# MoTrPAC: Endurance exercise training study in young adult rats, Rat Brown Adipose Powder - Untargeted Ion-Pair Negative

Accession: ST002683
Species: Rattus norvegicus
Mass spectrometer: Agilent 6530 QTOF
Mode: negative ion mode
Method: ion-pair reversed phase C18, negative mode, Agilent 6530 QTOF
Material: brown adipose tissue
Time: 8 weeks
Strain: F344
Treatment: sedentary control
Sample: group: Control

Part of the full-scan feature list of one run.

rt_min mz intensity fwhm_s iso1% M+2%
1.44 279.073 1.0e4 10 18 -
1.44 299.138 8.7e3 9 - -
1.44 647.164 5.1e3 14 - -
1.44 406.149 5.1e3 6 - -
1.44 255.133 5.0e3 8 - -
1.44 142.999 4.5e3 12 - -
1.44 412.118 3.6e3 8 - -
1.44 332.039 3.0e3 15 - -
1.44 430.090 2.7e3 9 - -
1.44 746.138 2.5e3 4 - -
1.44 408.146 2.4e3 6 - -
1.44 211.002 2.4e3 8 - -
1.44 971.248 2.3e3 4 - -
1.45 627.097 5.5e3 16 - -
1.45 296.135 5.4e3 8 - -
1.45 99.009 4.6e3 9 - -
1.45 129.020 4.5e3 10 - -
1.45 486.079 4.1e3 15 - -
1.45 287.009 3.5e3 10 - -
1.45 431.095 3.2e3 9 - -
1.45 611.143 3.1e3 7 - -
1.45 313.011 3.0e3 10 - -
1.45 298.021 2.9e3 10 - -
1.45 351.092 2.9e3 9 - -
1.45 388.176 2.4e3 5 - -
1.45 418.136 2.4e3 8 - -
1.45 343.163 2.2e3 4 - -
1.47 198.075 5.3e3 11 - -
1.47 331.119 3.7e3 8 - -
1.47 361.077 3.1e3 8 - -
1.47 111.009 3.0e3 7 - -
1.47 346.055 2.7e3 12 - -
1.47 316.034 2.4e3 10 - -
1.47 413.122 2.3e3 6 - -
1.47 458.043 2.2e3 9 - -
1.49 274.061 5.6e3 10 - -
1.49 355.060 3.7e3 10 - -
1.49 356.065 3.5e3 8 - -
1.49 130.945 3.3e3 8 - -
1.49 260.149 2.7e3 7 - -
1.49 232.012 2.3e3 9 - -
1.49 442.074 2.3e3 11 - -
1.50 320.075 4.2e3 18 - -
1.50 292.033 3.8e3 12 - -
1.50 374.036 2.7e3 10 - -
1.50 377.042 2.5e3 8 - -
1.54 649.080 2.5e3 15 - -
1.55 810.163 3.2e3 14 36 -
1.55 669.144 3.1e3 12 - -
1.55 790.098 2.8e3 15 - -
1.55 806.068 2.7e3 17 - -
1.55 947.086 2.7e3 16 25 -
1.57 788.182 5.0e3 14 28 -
1.57 1092.200 2.7e3 7 - -
1.57 1130.152 2.1e3 6 - -
1.57 989.133 2.1e3 13 - -
1.59 951.181 3.2e3 14 - -
1.59 931.115 2.8e3 15 - -
1.59 784.087 2.5e3 16 - -
1.59 1110.085 2.3e3 13 - -
1.59 925.105 2.3e3 10 - -
1.59 1070.220 2.3e3 8 - -
1.59 969.067 2.2e3 14 - -
1.60 768.117 5.4e3 16 - -
1.60 222.015 4.7e3 20 - -
1.60 887.155 4.3e3 7 - -
1.60 909.135 4.1e3 9 30 -
1.60 318.987 3.7e3 21 - -
1.60 643.068 2.9e3 16 - -
1.60 1028.173 2.8e3 7 - -
1.60 1191.171 2.4e3 8 - -
1.60 606.118 2.1e3 16 - -
1.62 845.107 4.2e3 6 - -
1.62 255.953 3.7e3 12 - -
1.62 1050.155 3.1e3 9 - -
1.62 1088.105 2.5e3 9 - -
1.62 1072.134 2.3e3 15 38 -
1.64 378.999 5.2e3 11 - -
1.64 239.938 5.1e3 9 - -
1.64 585.050 4.9e3 7 - -
1.64 466.014 4.6e3 13 - -
1.64 460.002 4.6e3 13 - -
1.64 623.002 4.2e3 9 - -
1.64 601.019 3.8e3 10 - -
1.64 607.032 3.4e3 9 - -
1.64 477.972 3.1e3 11 - -
1.64 704.089 3.1e3 7 - -
1.64 726.070 3.1e3 9 - -
1.64 867.090 3.0e3 7 - -
1.64 1008.107 3.0e3 5 - -
1.64 764.021 3.0e3 8 - -
1.64 748.052 2.9e3 9 - -
1.64 742.038 2.8e3 7 - -
1.64 905.039 2.8e3 7 - -
1.64 883.058 2.7e3 5 - -
1.64 337.956 2.7e3 17 - -
1.64 927.026 2.3e3 7 - -
1.64 889.070 2.3e3 7 - -
1.64 1187.076 2.3e3 9 38 -
1.64 352.021 2.2e3 14 - -
1.64 1030.087 2.2e3 8 - -
1.64 629.014 2.1e3 10 - -
1.65 383.098 5.8e3 6 - -
1.65 474.140 5.2e3 6 - -
1.65 274.021 2.5e3 12 - -
1.65 542.000 2.4e3 8 - -
1.65 1046.055 2.3e3 7 - -
1.67 298.001 3.0e3 20 - -
1.67 786.002 2.4e3 9 - -
1.69 333.121 3.3e3 8 - -
1.70 319.983 5.7e3 12 - -
1.70 286.982 3.1e3 11 - -
1.70 308.967 2.3e3 9 - -
1.72 308.964 2.4e3 9 - -
1.74 269.009 4.0e3 7 - -
1.74 193.023 3.2e3 6 - -
1.74 243.063 3.1e3 10 - -
1.74 376.011 2.6e3 4 - -
1.74 440.041 2.2e3 5 - -
1.75 245.031 2.6e3 5 - -
1.75 358.039 2.4e3 5 - -
1.77 311.046 5.1e3 9 - -
1.77 282.053 4.5e3 6 - -
1.77 393.046 2.4e3 9 - -
1.79 211.001 4.2e3 11 - -
1.79 415.033 3.1e3 9 - -
1.79 491.017 3.0e3 10 - -
1.79 409.015 2.6e3 9 - -
1.79 469.032 2.6e3 11 - -
1.79 482.080 2.1e3 6 - -
1.80 328.107 8.3e3 8 - -
1.80 395.062 8.0e3 7 - -
1.80 488.012 5.4e3 9 28 55
1.80 577.041 4.4e3 7 - -
1.80 413.035 4.0e3 7 - -
1.80 566.094 3.5e3 5 - -
1.80 61.989 3.4e3 24 - -
1.80 484.091 3.2e3 6 - -
1.80 497.037 3.0e3 5 - -
1.80 287.962 2.7e3 7 - -
1.80 393.050 2.5e3 10 - -
1.80 648.098 2.4e3 5 - -
1.80 558.063 2.3e3 8 - -
1.80 571.019 2.3e3 9 - -
1.80 453.029 2.2e3 6 - -
1.82 375.134 9.9e3 7 26 -
1.82 477.065 6.9e3 7 - -
1.82 324.006 6.8e3 8 - -
1.82 406.009 6.0e3 9 - -
1.82 295.041 5.1e3 7 - -
1.82 233.022 4.8e3 7 - -
1.82 394.053 4.2e3 9 - -
1.82 559.069 4.1e3 7 - -
1.82 495.039 3.9e3 6 - -
1.82 312.050 3.8e3 9 - -
1.82 565.993 3.5e3 15 - -
1.82 401.080 3.1e3 7 - -
1.82 408.005 3.1e3 14 - -
1.82 483.989 3.1e3 23 - -
1.82 464.018 3.0e3 23 - -
1.82 483.081 2.4e3 7 - -
1.82 553.049 2.2e3 6 - -
1.84 470.039 6.7e3 10 21 -
1.84 481.990 4.1e3 22 - -
1.84 326.002 3.7e3 15 - -
1.84 552.042 3.6e3 7 - -
1.84 546.024 3.5e3 12 - -
1.84 570.014 3.5e3 7 - -
1.84 206.010 3.4e3 24 - -
1.84 476.058 3.2e3 9 - -
1.84 263.985 3.2e3 9 - -
1.84 208.986 3.0e3 24 - -
1.84 572.009 2.3e3 8 - -
1.84 286.104 2.3e3 10 - -
1.84 523.980 2.2e3 8 - -
1.84 573.018 2.2e3 13 - -
1.84 653.024 2.1e3 8 58 81
1.85 563.996 4.0e3 10 - -
1.85 645.999 2.7e3 11 - -
1.87 210.923 2.1e3 21 - -
1.89 281.997 2.1e3 22 - -
1.90 143.992 5.0e3 23 - -
1.90 394.963 3.1e3 23 - -
1.92 574.949 4.3e3 9 - -
1.92 478.984 2.9e3 18 - -
1.92 614.926 2.8e3 16 - -
1.92 368.923 2.3e3 19 - -
1.92 450.922 2.1e3 17 - -
1.94 476.966 4.8e3 18 - -
1.94 494.940 2.6e3 12 - -
1.94 446.003 2.2e3 20 - -
1.94 564.985 2.1e3 15 - -
1.95 401.986 3.2e3 29 - -
1.95 318.976 3.2e3 26 - -
1.95 505.000 2.7e3 18 - -
1.97 558.970 4.8e3 16 - -
1.97 562.987 4.0e3 18 - -
1.97 496.968 3.0e3 10 - -
1.97 340.995 2.6e3 20 - -
1.97 534.922 2.4e3 17 - -
1.97 436.948 2.2e3 14 - -
1.97 674.938 2.2e3 13 - -
1.99 474.969 9.1e3 19 20 -
1.99 478.996 3.6e3 10 - -
1.99 576.944 3.6e3 19 57 -
1.99 422.999 3.5e3 16 - -
1.99 334.974 2.9e3 15 - -
1.99 714.959 2.9e3 15 - -
1.99 382.012 2.4e3 19 - -
1.99 552.886 2.3e3 15 - -
1.99 518.951 2.2e3 14 - -
2.00 480.986 1.1e4 17 - -
2.00 398.982 8.7e3 21 - -
2.00 456.996 8.1e3 19 - -
2.00 400.980 4.5e3 20 - -
2.00 482.983 4.3e3 19 - -
2.00 416.975 4.2e3 17 29 -
2.00 305.023 3.7e3 22 - -
2.00 492.953 3.6e3 14 - -
2.00 592.939 3.2e3 16 47 -
2.00 293.020 2.8e3 8 - -
2.00 614.986 2.4e3 15 - -
2.00 654.950 2.2e3 11 - -
2.00 512.934 2.1e3 12 - -
2.02 498.982 4.7e3 15 - -
2.02 146.966 4.7e3 26 - -
2.02 315.002 3.5e3 8 - -
2.02 720.975 3.2e3 16 - -
2.02 223.020 2.9e3 20 - -
2.02 572.961 2.7e3 12 - -
2.02 296.900 2.6e3 15 - -
2.02 364.001 2.5e3 13 - -
2.02 477.977 2.5e3 12 - -
2.02 632.892 2.4e3 12 - -
2.02 738.956 2.1e3 12 - -
2.02 662.982 2.1e3 13 - -
2.02 616.929 2.1e3 11 - -
2.02 732.934 2.1e3 12 - -
2.04 463.013 1.1e4 17 - -
2.04 556.972 8.5e3 18 25 -
2.04 135.032 7.8e3 13 - -
2.04 1052.949 7.6e3 3 - -
2.04 1035.938 7.1e3 3 - -
2.04 1155.981 7.0e3 3 - -
2.04 1079.942 6.9e3 3 - -
2.04 1045.013 6.3e3 4 - -
2.04 316.979 6.2e3 25 - -
2.04 387.028 4.0e3 26 - -
2.04 332.976 4.0e3 11 - -
2.04 434.952 3.8e3 17 - -
2.04 656.950 3.5e3 18 - -
2.04 580.984 3.2e3 12 - -
2.04 658.950 2.9e3 6 - -
2.04 119.036 2.9e3 5 - -
2.04 321.019 2.8e3 11 - -
2.04 528.006 2.8e3 17 - -
2.04 532.928 2.6e3 17 - -
2.04 233.000 2.6e3 9 - -
2.04 218.007 2.6e3 24 - -
2.04 559.973 2.4e3 18 - -
2.04 508.938 2.3e3 9 - -
2.04 634.952 2.2e3 12 - -
2.04 805.986 2.2e3 6 - -
2.04 696.992 2.1e3 21 - -
2.04 627.016 2.1e3 14 - -
2.05 539.000 6.7e3 18 - -
2.05 397.004 5.9e3 8 - -
2.05 250.973 4.5e3 10 - -
2.05 510.937 4.0e3 16 - -
2.05 410.949 2.8e3 8 - -
2.05 796.962 2.4e3 14 - -
2.05 378.906 2.3e3 17 - -
2.05 550.891 2.3e3 14 - -
2.05 220.009 2.1e3 12 - -
2.07 236.972 7.2e3 23 - -
2.07 392.966 6.6e3 21 - -
2.07 638.974 5.7e3 17 33 64
2.07 414.976 4.7e3 10 - -
2.07 621.001 4.3e3 16 - -
2.07 516.955 3.6e3 18 - -
2.07 490.965 3.5e3 9 - -
2.07 598.958 2.7e3 18 - -
2.07 232.870 2.6e3 17 - -
2.09 374.993 9.9e3 21 - -
2.09 545.016 4.8e3 18 - -
2.09 632.957 2.7e3 16 - -
2.12 338.056 9.1e3 8 20 -
2.12 420.060 4.9e3 8 - -
2.12 442.041 3.9e3 5 - -
2.12 360.040 2.3e3 4 - -
2.12 524.045 2.2e3 4 - -
2.12 460.012 2.1e3 6 - -
2.13 262.070 7.1e3 10 - -
2.13 356.030 4.4e3 12 - -
2.13 502.060 3.8e3 5 - -
2.13 327.063 2.8e3 10 - -
2.13 344.072 2.4e3 6 - -
2.13 284.052 2.3e3 9 - -
2.13 438.031 2.2e3 6 - -
2.15 552.058 3.1e3 5 - -
2.15 513.111 2.7e3 11 - -
2.17 491.133 6.5e3 10 - -
2.17 562.205 5.9e3 8 39 -
2.17 497.151 3.1e3 8 - -
2.17 473.063 2.5e3 9 - -
2.17 591.110 2.4e3 13 - -
2.17 202.049 2.2e3 9 - -
2.18 548.153 3.3e3 6 - -
2.18 733.247 2.9e3 6 - -
2.18 644.208 2.8e3 8 - -
2.18 586.183 2.4e3 7 - -
2.18 598.136 2.3e3 7 - -
2.18 509.104 2.1e3 10 - -
2.20 486.222 9.6e3 7 27 -
2.20 383.125 9.1e3 8 28 -
2.20 409.130 9.1e3 10 20 -
2.20 415.147 5.5e3 9 - -
2.20 189.097 5.4e3 9 - -
2.20 427.102 5.0e3 9 - -
2.20 639.298 4.3e3 6 - -
2.20 339.163 4.0e3 7 - -
2.20 580.170 3.9e3 7 38 -
2.20 568.223 3.5e3 7 - -
2.20 429.099 3.4e3 6 - -
2.20 405.106 3.3e3 8 - -
2.20 342.173 2.9e3 5 - -
2.20 392.153 2.8e3 6 - -
2.20 492.239 2.3e3 7 - -
2.20 371.187 2.2e3 7 - -
2.20 576.158 2.1e3 6 - -
2.22 480.202 1.1e4 7 27 -
2.22 430.224 9.2e3 7 - -
2.22 436.243 9.2e3 6 30 -
2.22 354.083 5.3e3 9 - -
2.22 633.278 5.1e3 6 34 -
2.22 498.174 4.9e3 7 - -
2.22 683.265 4.4e3 6 - -
2.22 536.212 3.7e3 6 - -
2.22 457.181 3.5e3 7 - -
2.22 469.137 3.5e3 8 - -
2.22 651.250 3.4e3 6 - -
2.22 454.216 3.2e3 5 - -
2.22 108.021 3.1e3 11 - -
2.22 520.154 2.8e3 8 - -
2.22 507.160 2.6e3 7 - -
2.22 500.171 2.6e3 7 - -
2.22 671.321 2.3e3 4 - -
2.23 304.103 7.6e3 10 - -
2.23 583.299 4.3e3 6 - -
2.23 451.165 3.1e3 7 - -
2.23 715.282 2.4e3 7 - -
2.23 250.952 2.4e3 11 - -
2.23 519.122 2.3e3 7 - -
2.25 380.094 2.4e3 8 - -
2.25 533.167 2.3e3 10 - -
2.27 236.003 3.6e3 15 - -
2.27 398.062 2.9e3 11 - -
2.27 303.047 2.4e3 8 - -
2.27 462.093 2.3e3 11 - -
2.28 458.102 3.0e3 28 - -
2.28 326.989 2.5e3 10 - -
2.30 374.993 4.4e3 5 - -
2.30 556.974 4.0e3 6 - -
2.30 143.992 2.7e3 6 - -
2.30 467.047 2.4e3 24 - -
2.32 546.041 5.5e3 14 - -
2.32 552.059 5.0e3 8 - -
2.32 528.071 3.4e3 14 - -
2.32 371.083 2.9e3 21 - -
2.32 699.116 2.9e3 17 - -
2.32 610.075 2.6e3 13 - -
2.32 206.010 2.5e3 6 - -
2.32 472.055 2.4e3 10 - -
2.32 634.063 2.3e3 13 - -
2.32 549.049 2.2e3 12 - -
2.32 494.072 2.1e3 4 - -
2.32 548.035 2.1e3 13 - -
2.32 506.023 2.1e3 16 - -
2.33 523.157 8.9e3 21 30 -
2.33 470.056 7.1e3 27 - -
2.33 623.133 4.8e3 20 - -
2.33 446.066 4.3e3 20 - -
2.33 617.114 3.8e3 17 - -
2.33 543.126 3.8e3 17 - -
2.33 611.177 2.3e3 22 - -
2.33 705.134 2.2e3 23 - -
2.35 694.207 5.0e3 11 - -
2.35 246.029 4.8e3 23 - -
2.35 676.233 4.4e3 11 - -
2.35 618.222 3.3e3 9 - -
2.35 595.230 3.2e3 10 - -
2.35 430.078 2.8e3 12 - -
2.37 612.202 7.6e3 9 - -
2.37 689.295 5.2e3 7 - -
2.37 836.352 4.7e3 7 - -
2.37 452.212 4.4e3 7 - -
2.37 465.145 4.3e3 11 - -
2.37 131.916 3.5e3 12 - -
2.37 759.258 3.1e3 9 - -
2.37 179.056 2.8e3 9 - -
